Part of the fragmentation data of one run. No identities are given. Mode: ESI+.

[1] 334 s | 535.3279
'307.1108': 42
'363.1684': 51
'364.1786': 20
'419.2335': 96
'420.2417': 31
'475.3013': 100
'476.3002': 27
'489.8000': 12
'493.3021': 12
'497.2782': 12

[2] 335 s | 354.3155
'77.0021': 8
'117.0704': 8
'131.0901': 9
'147.0813': 7
'313.2924': 17
'331.3039': 100
'332.3056': 16
'349.3181': 17
'350.3102': 8
'352.3246': 9

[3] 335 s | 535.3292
'251.0460': 10
'363.1738': 58
'364.1835': 20
'419.2306': 41
'420.2414': 20
'475.2979': 100
'476.3004': 13
'489.8001': 11
'497.2827': 31
'507.8192': 12

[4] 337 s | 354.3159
'95.0135': 10
'117.0711': 7
'131.0862': 11
'313.2937': 30
'314.2916': 10
'331.3043': 100
'332.3027': 26
'338.3389': 8
'349.3157': 17
'352.3585': 10

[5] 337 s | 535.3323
'187.0134': 12
'251.0478': 12
'307.1130': 21
'363.1751': 100
'364.8165': 13
'393.2259': 12
'419.2364': 65
'475.3017': 66
'476.2926': 35
'497.2817': 15

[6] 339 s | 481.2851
'285.1340': 4
'296.2822': 4
'327.8183': 6
'426.0302': 4
'430.4153': 5
'441.3049': 14
'442.3057': 6
'463.2823': 4
'479.2749': 4
'481.2860': 100

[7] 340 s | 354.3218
'75.0213': 7
'95.0128': 17
'117.0707': 21
'131.0870': 22
'149.0986': 12
'221.2394': 7
'313.2947': 27
'331.3031': 100
'332.3058': 11
'349.3080': 18

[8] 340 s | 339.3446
'88.0707': 7
'97.0631': 8
'97.0971': 8
'123.1168': 9
'139.1068': 6
'147.1116': 6
'282.2722': 9
'303.2949': 7
'321.3125': 18
'337.1065': 100

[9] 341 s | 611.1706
'223.0644': 38
'224.0649': 15
'355.0710': 31
'356.0702': 25
'371.1037': 100
'372.0959': 22
'373.0834': 14
'373.1197': 14
'429.0920': 18
'549.2512': 16

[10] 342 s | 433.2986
'194.9933': 9
'213.0048': 10
'214.0077': 9
'229.0002': 12
'231.0075': 8
'247.0066': 11
'267.0915': 12
'281.1065': 8
'299.1006': 8
'433.2970': 100

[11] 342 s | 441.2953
'125.1285': 6
'184.1779': 4
'197.0931': 3
'337.2740': 3
'389.7133': 4
'400.2274': 3
'439.2795': 3
'439.3300': 5
'439.4375': 3
'441.2997': 100

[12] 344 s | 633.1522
'301.0591': 5
'355.0719': 4
'356.0756': 6
'357.0686': 8
'371.1046': 6
'372.1123': 4
'373.1012': 12
'374.0992': 4
'447.1093': 5
'633.1494': 100

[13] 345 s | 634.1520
'225.0621': 4
'300.0606': 4
'357.0666': 9
'358.0672': 3
'372.0989': 5
'373.1001': 9
'374.0969': 6
'447.1189': 2
'448.1242': 3
'634.1502': 100

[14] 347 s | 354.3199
'75.0225': 12
'77.0023': 22
'117.0709': 22
'131.0874': 15
'145.1060': 15
'313.2976': 33
'331.3050': 100
'332.3140': 16
'349.3113': 13
'354.3186': 51

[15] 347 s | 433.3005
'180.9795': 11
'198.9916': 21
'213.0028': 14
'214.9864': 20
'231.0184': 10
'265.0860': 10
'281.1054': 11
'317.0862': 10
'431.1816': 17
'433.2981': 100

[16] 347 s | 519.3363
'235.0544': 9
'291.1154': 13
'347.1779': 63
'348.1815': 11
'403.2407': 59
'404.2416': 15
'459.3039': 100
'460.3055': 42
'461.3057': 5
'481.2841': 18

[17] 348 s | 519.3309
'235.0531': 8
'291.1150': 20
'347.1784': 64
'348.1847': 10
'403.2401': 53
'404.2461': 17
'459.3017': 100
'460.3073': 28
'461.3136': 7
'481.2876': 9

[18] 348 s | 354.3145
'77.0007': 11
'95.0118': 12
'117.0703': 11
'131.0870': 22
'313.2917': 53
'314.2952': 15
'331.3046': 100
'332.3058': 43
'349.3144': 22
'350.3184': 14

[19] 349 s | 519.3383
'235.0536': 10
'291.1154': 15
'347.1789': 62
'348.1774': 12
'403.2412': 59
'404.2435': 15
'459.3023': 100
'460.3068': 36
'461.3060': 5
'481.2841': 17

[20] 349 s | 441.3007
'171.1440': 8
'219.0982': 6
'221.2272': 7
'237.1017': 6
'275.1493': 9
'307.0435': 7
'364.8292': 8
'439.2251': 17
'439.3484': 13
'441.3027': 100

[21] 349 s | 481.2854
'220.1897': 5
'249.1475': 5
'282.2843': 6
'292.1300': 5
'349.1797': 6
'351.3535': 5
'441.3018': 22
'442.3142': 6
'464.4001': 5
'481.2835': 100

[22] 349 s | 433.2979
'197.0160': 13
'213.0038': 19
'213.0699': 6
'228.9975': 12
'230.0018': 14
'265.0750': 16
'267.0807': 14
'281.1001': 20
'297.1003': 10
'433.2989': 100

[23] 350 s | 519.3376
'235.0504': 10
'291.1152': 21
'347.1773': 62
'348.1820': 15
'403.2409': 53
'404.2453': 25
'459.3043': 100
'460.3067': 35
'461.3073': 6
'481.2805': 10

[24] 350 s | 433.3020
'149.0199': 5
'194.9954': 12
'196.9816': 8
'197.0109': 7
'213.0070': 13
'247.0150': 13
'267.0891': 7
'281.1031': 10
'297.1024': 6
'433.3023': 100

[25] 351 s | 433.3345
'197.0120': 71
'198.0095': 21
'213.0083': 44
'214.9878': 20
'229.0084': 22
'231.0040': 28
'247.0092': 33
'281.1065': 100
'282.1069': 28
'297.1030': 28

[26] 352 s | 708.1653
'331.3032': 22
'337.1091': 37
'371.1022': 14
'373.1055': 15
'523.4102': 13
'524.4122': 37
'524.9115': 13
'525.4106': 15
'704.5542': 21
'708.1660': 100

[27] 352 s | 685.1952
'223.0634': 37
'285.0096': 29
'299.0829': 28
'355.0685': 100
'356.0720': 33
'359.0290': 26
'371.0991': 94
'372.0988': 36
'429.0888': 78
'445.1203': 29

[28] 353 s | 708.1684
'225.0698': 8
'358.0604': 8
'375.1038': 7
'422.0320': 7
'448.1182': 13
'524.9129': 8
'525.9147': 7
'699.5253': 10
'705.5166': 7
'708.1686': 100

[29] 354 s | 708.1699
'168.0792': 9
'293.2100': 8
'337.1015': 32
'357.0681': 13
'362.0219': 9
'371.0972': 8
'373.1021': 12
'446.1169': 9
'447.1195': 10
'708.1716': 100

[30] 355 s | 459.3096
'235.0524': 21
'236.0550': 5
'291.1175': 29
'292.1156': 12
'347.1794': 100
'348.1823': 32
'403.2419': 54
'404.2465': 16
'457.3046': 4
'457.3911': 4

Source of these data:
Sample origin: Homo sapiens
Acquired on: maXis
Study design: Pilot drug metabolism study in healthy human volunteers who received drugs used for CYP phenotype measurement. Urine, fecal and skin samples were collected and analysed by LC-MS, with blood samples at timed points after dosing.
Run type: standard
Project: DrugMetabolism
Keywords: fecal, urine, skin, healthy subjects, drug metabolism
